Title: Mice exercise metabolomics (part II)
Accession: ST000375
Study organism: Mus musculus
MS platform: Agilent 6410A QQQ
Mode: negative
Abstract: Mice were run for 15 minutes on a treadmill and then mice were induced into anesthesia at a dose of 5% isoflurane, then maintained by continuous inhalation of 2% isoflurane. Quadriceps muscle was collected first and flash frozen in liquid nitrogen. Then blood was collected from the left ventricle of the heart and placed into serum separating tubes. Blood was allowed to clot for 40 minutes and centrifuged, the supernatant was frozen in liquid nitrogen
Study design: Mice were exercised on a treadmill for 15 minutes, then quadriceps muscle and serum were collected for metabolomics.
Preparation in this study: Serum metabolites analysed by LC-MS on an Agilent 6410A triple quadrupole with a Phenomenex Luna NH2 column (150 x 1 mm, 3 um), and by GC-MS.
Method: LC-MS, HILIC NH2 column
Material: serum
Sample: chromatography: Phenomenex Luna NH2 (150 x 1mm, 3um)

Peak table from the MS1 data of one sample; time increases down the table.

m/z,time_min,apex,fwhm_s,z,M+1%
195.033,2.98,7.7e2,40,-,-
281.249,2.98,7.3e2,29,-,-
344.979,2.98,7.0e2,32,-,-
230.988,3.01,2.2e3,26,-,-
265.146,3.01,1.1e3,10,-,-
341.033,3.01,7.5e2,6,-,-
262.062,3.03,8.7e2,21,-,-
199.806,3.05,1.4e3,149,-,-
130.993,3.05,1.4e3,34,-,-
430.974,3.05,8.6e2,100,-,-
380.977,3.06,1.0e3,95,-,-
284.267,3.08,8.4e2,30,-,-
316.062,3.08,6.9e2,10,-,-
257.926,3.11,1.0e3,31,-,-
968.000,3.11,7.6e2,63,-,-
284.270,3.15,7.6e2,11,-,-
115.078,3.16,2.0e3,195,-,-
199.808,3.18,1.2e3,10,-,-
173.959,3.18,7.1e2,29,-,-
276.050,3.18,6.9e2,13,-,-
269.247,3.18,6.8e2,8,-,-
144.067,3.20,7.7e2,22,-,-
288.911,3.21,1.6e3,42,-,-
250.144,3.21,1.1e3,10,-,-
177.043,3.21,9.6e2,38,-,-
339.202,3.23,1.4e3,9,-,-
262.064,3.23,8.7e2,11,-,-
233.926,3.23,7.8e2,39,-,-
159.844,3.23,6.9e2,18,-,-
160.845,3.25,1.1e3,17,-,-
326.029,3.25,6.9e2,40,-,-
332.914,3.26,1.1e3,9,-,-
250.040,3.26,8.8e2,31,-,-
330.975,3.28,1.3e3,22,-,-
367.359,3.28,8.8e2,11,-,-
334.151,3.30,9.0e2,6,-,-
435.087,3.30,8.9e2,30,-,-
234.005,3.30,8.9e2,41,-,-
331.920,3.31,8.7e2,53,-,-
136.891,3.31,8.4e2,9,-,-
356.997,3.31,6.7e2,24,-,-
241.218,3.33,9.3e2,16,-,-
271.162,3.35,8.5e2,6,-,-
276.931,3.35,7.8e2,14,-,-
394.976,3.36,1.1e3,78,-,-
313.912,3.36,7.2e2,36,-,-
339.327,3.38,2.0e3,10,1,22
280.985,3.38,1.4e3,88,-,-
274.053,3.40,1.5e3,35,-,-
276.935,3.41,9.4e2,13,-,-
233.927,3.41,8.2e2,8,-,-
325.023,3.43,1.0e3,41,-,-
271.088,3.43,7.9e2,6,-,-
331.100,3.45,7.5e2,24,-,-
173.958,3.45,7.5e2,43,-,-
297.156,3.48,1.9e3,12,1,29
241.220,3.48,9.2e2,21,-,-
288.069,3.50,7.3e2,57,-,-
177.042,3.51,1.1e3,46,-,-
92.929,3.51,8.5e2,34,-,-
297.152,3.53,1.8e3,12,1,30
312.300,3.55,1.7e3,12,-,-
271.157,3.55,1.0e3,67,-,-
330.082,3.55,8.9e2,63,-,-
276.053,3.55,7.0e2,10,-,-
855.977,3.55,6.9e2,100,-,-
241.216,3.55,6.6e2,13,-,-
345.090,3.58,1.5e3,56,-,-
185.153,3.58,7.3e2,21,-,-
144.063,3.58,6.6e2,15,-,-
271.086,3.60,1.1e3,32,-,-
265.152,3.60,1.0e3,8,-,-
234.924,3.60,7.5e2,31,-,-
880.021,3.60,7.3e2,19,-,-
297.280,3.61,1.3e3,11,-,-
286.103,3.61,7.5e2,9,-,-
388.823,3.61,7.3e2,49,-,-
316.065,3.63,6.6e2,10,-,-
329.925,3.66,6.6e2,28,-,-
121.031,3.68,1.3e3,128,-,-
314.909,3.68,1.0e3,8,-,-
319.244,3.68,1.0e3,12,-,-
180.991,3.70,1.7e3,67,-,-
136.892,3.70,1.0e3,32,-,-
174.957,3.70,7.0e2,24,-,-
345.087,3.71,1.5e3,10,-,-
232.998,3.71,7.1e2,7,-,-
334.150,3.71,6.6e2,27,-,-
211.066,3.73,9.5e2,38,-,-
275.107,3.73,7.2e2,13,-,-
325.024,3.75,1.1e3,29,-,-
365.268,3.76,8.2e2,7,-,-
262.062,3.78,7.4e2,7,-,-
276.051,3.80,7.5e2,25,-,-
288.910,3.83,1.6e3,56,-,-
209.069,3.83,1.0e3,84,-,-
281.249,3.85,1.1e3,24,-,-
190.016,3.85,7.2e2,11,-,-
314.906,3.86,1.1e3,55,-,-
252.097,3.88,7.0e2,15,-,-
136.935,3.88,7.0e2,6,-,-
230.989,3.90,1.4e3,9,-,-
329.927,3.90,7.6e2,9,-,-
435.083,3.90,6.9e2,33,-,-
230.987,3.91,1.7e3,75,-,-
208.072,3.93,1.9e3,122,-,-
356.993,3.93,6.8e2,30,-,-
313.906,3.95,7.2e2,14,-,-
351.222,3.98,1.9e3,16,1,33
287.911,3.98,6.6e2,8,-,-
330.976,4.00,1.2e3,36,-,-
311.911,4.00,1.0e3,17,-,-
271.086,4.01,1.3e3,33,-,-
136.937,4.03,9.7e2,63,-,-
135.972,4.03,9.1e2,40,-,-
339.035,4.05,1.2e3,81,-,-
259.923,4.05,6.9e2,35,-,-
297.244,4.06,1.2e3,20,-,-
694.956,4.10,1.0e3,296,-,-
288.067,4.11,8.3e2,8,-,-
171.101,4.13,6.8e2,12,-,-
325.027,4.15,1.1e3,5,-,-
480.970,4.15,7.5e2,29,-,-
286.104,4.18,8.4e2,24,-,-
162.840,4.20,1.0e3,112,-,-
1033.985,4.20,7.2e2,32,-,-
160.842,4.21,1.0e3,28,-,-
332.918,4.21,9.7e2,54,-,-
185.154,4.21,6.8e2,13,-,-
365.035,4.25,7.6e2,9,-,-
260.921,4.25,6.7e2,10,-,-
194.986,4.26,7.6e2,15,-,-
257.926,4.31,9.5e2,91,-,-
211.064,4.31,7.9e2,16,-,-
275.106,4.31,7.3e2,10,-,-
330.977,4.33,1.4e3,27,-,-
232.997,4.33,7.4e2,7,-,-
288.912,4.35,1.6e3,28,-,-
365.030,4.35,9.6e2,39,-,-
329.094,4.35,9.5e2,73,-,-
194.990,4.35,9.2e2,21,-,-
271.093,4.36,8.6e2,7,-,-
386.821,4.36,7.0e2,23,-,-
209.935,4.38,1.2e3,71,-,-
234.925,4.38,1.1e3,70,-,-
347.092,4.40,7.3e2,24,-,-
225.077,4.40,7.0e2,8,-,-
339.033,4.43,1.1e3,23,-,-
806.989,4.45,8.7e2,134,-,-
316.064,4.45,7.9e2,85,-,-
213.187,4.45,7.2e2,27,-,-
190.017,4.45,6.8e2,18,-,-
121.029,4.48,9.4e2,9,-,-
250.044,4.50,8.9e2,17,-,-
177.042,4.51,1.1e3,23,-,-
256.239,4.55,2.0e3,8,-,-
325.022,4.56,1.4e3,69,-,-
288.910,4.58,1.8e3,84,-,-
380.978,4.58,9.0e2,10,-,-
211.068,4.58,6.8e2,9,-,-
444.975,4.61,8.2e2,8,-,-
331.923,4.61,7.3e2,15,-,-
301.216,4.63,2.0e3,9,-,-
135.972,4.65,7.9e2,46,-,-
234.005,4.65,7.4e2,76,-,-
311.204,4.65,7.4e2,15,-,-
161.843,4.65,7.2e2,15,-,-
331.103,4.65,7.1e2,10,-,-
162.842,4.66,8.3e2,36,-,-
271.089,4.70,9.3e2,24,-,-
297.184,4.70,6.7e2,6,-,-
198.955,4.71,7.7e2,71,-,-
211.065,4.71,7.3e2,40,-,-
138.020,4.71,6.6e2,22,-,-
177.041,4.75,1.0e3,10,-,-
365.031,4.75,9.9e2,75,-,-
354.856,4.75,6.7e2,16,-,-
262.063,4.76,8.9e2,53,-,-
241.220,4.76,7.9e2,11,-,-
345.092,4.78,1.4e3,58,-,-
341.033,4.78,7.9e2,14,-,-
435.083,4.80,9.3e2,26,-,-
297.188,4.80,8.2e2,6,-,-
389.120,4.80,7.0e2,10,-,-
388.131,4.81,6.9e2,20,-,-
494.970,4.85,8.6e2,29,-,-
288.069,4.85,7.6e2,17,-,-
276.049,4.85,6.9e2,22,-,-
494.967,4.88,1.0e3,25,-,-
327.017,4.88,8.7e2,7,-,-
174.954,4.88,8.2e2,6,-,-
332.916,4.90,1.1e3,21,-,-
136.893,4.90,8.9e2,56,-,-
271.085,4.91,8.6e2,19,-,-
162.839,4.91,7.4e2,13,-,-
130.994,4.93,1.9e3,101,-,-
280.985,4.93,1.3e3,20,-,-
313.910,4.93,6.8e2,25,-,-
330.977,4.95,1.3e3,42,-,-
594.963,4.95,9.5e2,84,-,-
